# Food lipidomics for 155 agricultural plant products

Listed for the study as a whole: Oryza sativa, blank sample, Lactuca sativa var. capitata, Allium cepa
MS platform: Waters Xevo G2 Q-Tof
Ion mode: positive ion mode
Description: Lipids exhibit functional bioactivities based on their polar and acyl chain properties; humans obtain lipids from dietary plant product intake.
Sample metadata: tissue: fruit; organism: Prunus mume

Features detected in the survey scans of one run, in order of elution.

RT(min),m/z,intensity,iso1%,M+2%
6.82,597.602,1.1e3,-,-
6.82,779.666,7.9e2,-,-
6.82,805.539,6.7e2,64,-
6.82,535.437,3.9e2,-,-
6.82,919.778,3.8e2,-,-
6.82,1447.960,6.8e2,-,-
6.82,700.658,6.7e2,-,-
6.82,749.613,6.6e2,-,-
6.82,323.333,6.4e2,-,-
6.82,636.596,5.2e2,-,-
6.82,712.669,5.0e2,-,-
6.82,338.341,4.4e2,-,-
6.83,128.108,6.0e2,-,-
6.83,780.656,5.2e2,-,-
6.83,791.529,4.8e2,-,-
6.83,536.432,3.4e2,-,-
6.83,437.473,8.4e2,-,-
6.83,795.637,6.1e2,-,-
6.83,675.585,3.9e2,-,-
6.84,635.597,8.1e2,-,-
6.84,778.530,6.3e2,-,-
6.84,111.091,6.2e2,-,-
6.84,813.666,4.3e2,-,-
6.84,535.426,3.7e2,-,-
6.84,151.123,3.4e2,-,-
6.84,190.958,8.6e2,-,-
6.84,636.621,5.5e2,-,-
6.84,1465.012,5.4e2,-,-
6.84,909.256,5.0e2,-,-
6.84,751.644,4.4e2,-,-
6.84,638.633,3.8e2,-,-
6.85,1053.823,9.3e2,-,-
6.85,710.613,7.2e2,-,-
6.85,1057.804,6.7e2,-,-
6.85,757.576,6.4e2,-,-
6.85,207.155,4.1e2,-,-
6.85,778.676,4.0e2,-,-
6.85,710.474,3.4e2,-,-
6.85,872.578,8.1e2,-,-
6.85,171.149,6.2e2,-,-
6.85,575.503,6.2e2,-,-
6.85,427.377,6.0e2,-,-
6.85,779.540,4.4e2,-,-
6.85,764.681,4.0e2,-,-
6.85,684.638,6.3e2,-,-
6.85,678.658,5.9e2,-,-
6.85,423.360,3.5e2,-,-
6.86,907.254,6.6e2,-,-
6.86,392.288,6.1e2,-,-
6.86,565.549,5.9e2,-,-
6.86,908.246,5.8e2,-,-
6.86,906.258,5.8e2,-,-
6.87,908.272,7.8e2,46,-
6.87,824.737,4.2e2,-,-
6.88,794.611,4.5e2,-,-
6.89,602.553,1.4e3,35,-
6.89,658.579,1.0e3,-,-
6.89,659.579,9.1e2,-,-
6.89,617.564,8.2e2,-,-
6.89,644.596,3.4e2,-,-
6.89,698.622,3.3e2,-,-
6.90,169.131,6.0e2,-,-
6.91,582.584,8.6e2,-,-
6.91,658.566,7.6e2,-,-
6.91,865.765,5.0e2,-,-
6.91,603.538,4.6e2,-,-
6.91,296.258,4.6e2,-,-
6.91,780.666,3.7e2,-,-
6.92,784.592,7.0e2,-,-
6.92,750.658,6.3e2,-,-
6.92,779.643,3.9e2,-,-
6.92,296.262,5.5e2,-,-
6.92,648.632,5.2e2,-,-
6.92,830.722,4.9e2,-,-
6.92,623.611,3.9e2,-,-
6.92,706.624,3.5e2,-,-
6.93,574.559,4.3e2,-,-
6.93,170.120,3.5e2,-,-
6.93,338.336,3.4e2,-,-
6.94,997.784,4.7e2,-,-
6.94,782.587,4.0e2,-,-
6.94,1467.969,3.4e2,-,-
6.95,757.551,5.9e2,-,-
6.95,125.108,8.0e2,-,-
6.95,622.615,7.7e2,-,-
6.95,397.383,5.1e2,-,-
6.95,1080.849,4.9e2,-,-
6.95,779.624,4.5e2,-,-
6.95,702.588,4.2e2,-,-
6.96,829.697,5.0e2,-,-
6.96,756.556,1.3e3,-,-
6.96,871.553,1.3e3,-,-
6.96,188.958,1.0e3,-,-
6.96,762.668,6.1e2,-,-
6.96,740.676,3.4e2,-,-
6.97,759.566,8.3e2,-,-
6.97,1466.976,8.0e2,-,-
6.97,1449.992,6.0e2,-,-
6.97,711.626,5.1e2,-,-
6.97,849.681,3.7e2,-,-
6.97,1105.899,3.4e2,-,-
6.97,751.666,3.3e2,-,-
6.97,1079.845,1.2e3,-,-
6.97,427.388,8.2e2,-,-
6.97,666.632,6.8e2,-,-
6.97,673.592,6.5e2,-,-
6.97,736.631,6.5e2,-,-
6.97,996.822,4.6e2,-,-
6.97,149.931,9.5e2,-,-
6.97,1467.999,8.1e2,46,-
6.97,737.662,4.2e2,-,-
6.97,207.159,3.8e2,-,-
6.98,688.486,6.1e2,-,-
6.98,709.644,5.1e2,-,-
6.98,128.106,4.9e2,-,-
6.98,886.741,4.7e2,-,-
6.98,171.151,4.6e2,-,-
6.98,517.286,3.5e2,-,-
6.98,535.431,5.8e2,-,-
6.98,129.104,4.4e2,-,-
6.98,724.658,3.7e2,-,-
6.99,423.360,1.3e3,-,-
6.99,665.626,1.1e3,-,-
6.99,780.551,5.2e2,-,-
6.99,865.767,4.7e2,-,-
6.99,690.651,4.0e2,-,-
6.99,692.646,3.8e2,-,-
6.99,750.646,3.7e2,-,-
6.99,1083.827,3.3e2,-,-
7.00,1467.000,8.5e2,-,-
7.00,691.633,7.3e2,-,-
7.00,714.498,6.6e2,-,-
7.00,167.033,5.0e2,-,-
7.00,723.642,4.7e2,-,-
7.00,721.628,3.5e2,-,-
7.00,690.512,6.4e2,-,-
7.00,682.626,4.0e2,-,-
7.00,712.501,4.0e2,-,-
7.00,191.181,3.5e2,-,-
7.01,395.364,7.7e2,-,-
7.01,784.576,3.9e2,-,-
7.01,864.759,8.1e2,-,-
7.01,1468.016,7.8e2,-,-
7.01,758.567,7.7e2,-,-
7.01,638.552,4.3e2,-,-
7.01,751.657,3.4e2,-,-
7.01,756.553,1.2e3,-,-
7.01,397.383,1.1e3,31,-
7.01,673.588,9.3e2,-,-
7.01,720.633,8.0e2,-,-
7.01,689.642,5.9e2,-,-
7.01,812.676,3.8e2,-,-
7.02,648.632,9.1e2,-,-
7.02,688.612,5.5e2,-,-
7.02,301.216,4.6e2,-,-
7.02,207.161,3.8e2,-,-
7.02,849.267,3.4e2,-,-
7.02,535.422,1.2e3,-,-
7.02,749.654,5.2e2,-,-
7.02,338.333,4.1e2,-,-
7.02,806.687,3.3e2,-,-
7.03,536.432,1.1e3,-,-
7.03,649.628,6.5e2,-,-
7.03,139.124,3.8e2,-,-
7.04,594.481,5.2e2,-,-
7.04,183.150,5.1e2,-,-
7.04,638.566,3.8e2,-,-
7.04,648.623,8.2e2,-,-
7.04,762.661,3.8e2,72,-
7.05,756.554,1.1e3,-,-
7.05,575.493,3.4e2,-,-
7.05,190.958,1.0e3,-,-
7.05,655.553,6.4e2,-,-
7.05,199.172,4.5e2,-,-
7.06,767.661,4.0e2,-,-
7.06,656.595,4.0e2,-,-
7.06,169.133,9.9e2,-,-
7.06,615.566,8.9e2,-,-
7.06,718.612,7.3e2,-,-
7.06,872.605,4.5e2,-,-
7.06,784.592,3.5e2,-,-
7.07,170.131,9.3e2,-,-
7.07,690.504,8.0e2,-,-
7.07,615.588,5.1e2,-,-
7.07,762.649,3.9e2,-,-
7.07,151.125,3.4e2,-,-
7.07,780.553,3.3e2,-,-
7.07,780.519,7.2e2,-,-
7.08,889.777,7.6e2,87,-
7.08,758.578,7.6e2,-,-
7.08,616.559,4.4e2,-,-
7.08,301.220,4.3e2,-,-
7.08,693.449,4.0e2,-,-
7.08,894.714,3.3e2,-,-
7.08,188.958,1.1e3,-,-
7.09,855.692,7.3e2,-,-
7.09,750.666,4.7e2,-,-
7.09,656.578,4.2e2,-,-
7.09,665.599,3.5e2,-,-
7.09,814.639,3.3e2,-,-
